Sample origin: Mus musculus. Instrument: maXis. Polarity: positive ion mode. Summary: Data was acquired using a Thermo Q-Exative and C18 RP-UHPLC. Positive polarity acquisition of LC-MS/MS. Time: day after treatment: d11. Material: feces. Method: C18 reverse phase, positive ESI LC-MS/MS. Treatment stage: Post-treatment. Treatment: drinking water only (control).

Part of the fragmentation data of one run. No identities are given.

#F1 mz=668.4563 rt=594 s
{117.0903, 78}  {175.1323, 45}  {389.2518, 38}  {391.2354, 34}  {417.2701, 33}  {435.2576, 35}  {447.2944, 33}  {493.3019, 34}
{609.3821, 35}  {668.4498, 1000}

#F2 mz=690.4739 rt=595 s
{117.0916, 671}  {157.1216, 545}  {380.2463, 488}  {389.2521, 818}  {409.2702, 493}  {447.2913, 1000}  {483.3001, 616}  {505.3369, 563}
{512.3226, 508}  {563.3785, 526}

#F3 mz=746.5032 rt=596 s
{99.0802, 25}  {117.0915, 50}  {175.1324, 32}  {391.2313, 28}  {410.2589, 29}  {424.2588, 23}  {454.2828, 24}  {505.3288, 24}
{535.3466, 25}  {746.5018, 1000}

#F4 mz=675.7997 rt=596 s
{117.0905, 845}  {313.1997, 576}  {331.2127, 623}  {374.2276, 702}  {389.2527, 1000}  {403.2484, 819}  {447.2978, 964}  {461.2954, 730}
{490.3142, 672}  {505.3367, 744}

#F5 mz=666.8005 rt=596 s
{117.0912, 667}  {133.0847, 481}  {175.1338, 1000}  {177.1139, 485}  {389.2532, 848}  {447.2936, 977}  {467.3087, 552}  {505.3369, 596}
{563.3766, 565}  {621.4246, 629}

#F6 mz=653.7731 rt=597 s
{108.0844, 62}  {115.0741, 43}  {117.0901, 66}  {389.2481, 57}  {447.2916, 61}  {463.2807, 34}  {505.3324, 59}  {507.3101, 35}
{621.4171, 70}  {653.7680, 1000}

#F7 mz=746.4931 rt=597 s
{115.0741, 44}  {117.0903, 56}  {133.0842, 36}  {233.1739, 27}  {382.2260, 27}  {393.2032, 41}  {447.2874, 28}  {477.2992, 31}
{491.3108, 30}  {746.4918, 1000}

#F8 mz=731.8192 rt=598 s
{99.0799, 30}  {115.0738, 36}  {117.0899, 52}  {133.0848, 37}  {175.1313, 41}  {233.1714, 42}  {361.2185, 30}  {417.2620, 29}
{449.2725, 30}  {731.8159, 1000}

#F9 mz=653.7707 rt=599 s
{115.0746, 37}  {117.0903, 74}  {175.1315, 65}  {331.2066, 30}  {389.2498, 35}  {446.2804, 33}  {447.2896, 57}  {505.3300, 33}
{563.3689, 48}  {653.7679, 1000}

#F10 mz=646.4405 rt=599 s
{117.0891, 840}  {347.2010, 658}  {388.2390, 681}  {405.2425, 731}  {417.2589, 786}  {447.2868, 1000}  {463.2833, 707}  {475.3023, 796}
{505.3271, 630}  {563.3690, 702}

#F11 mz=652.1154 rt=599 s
{108.0827, 844}  {117.0901, 1000}  {175.1318, 601}  {233.1734, 542}  {389.2479, 872}  {417.2571, 524}  {505.3326, 664}  {563.3740, 521}
{621.4100, 530}  {637.4091, 545}

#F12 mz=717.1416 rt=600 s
{87.0451, 32}  {99.0786, 27}  {108.0829, 43}  {117.0891, 58}  {157.1190, 40}  {175.1321, 37}  {177.1097, 28}  {233.1730, 45}
{447.2883, 29}  {717.1399, 1000}
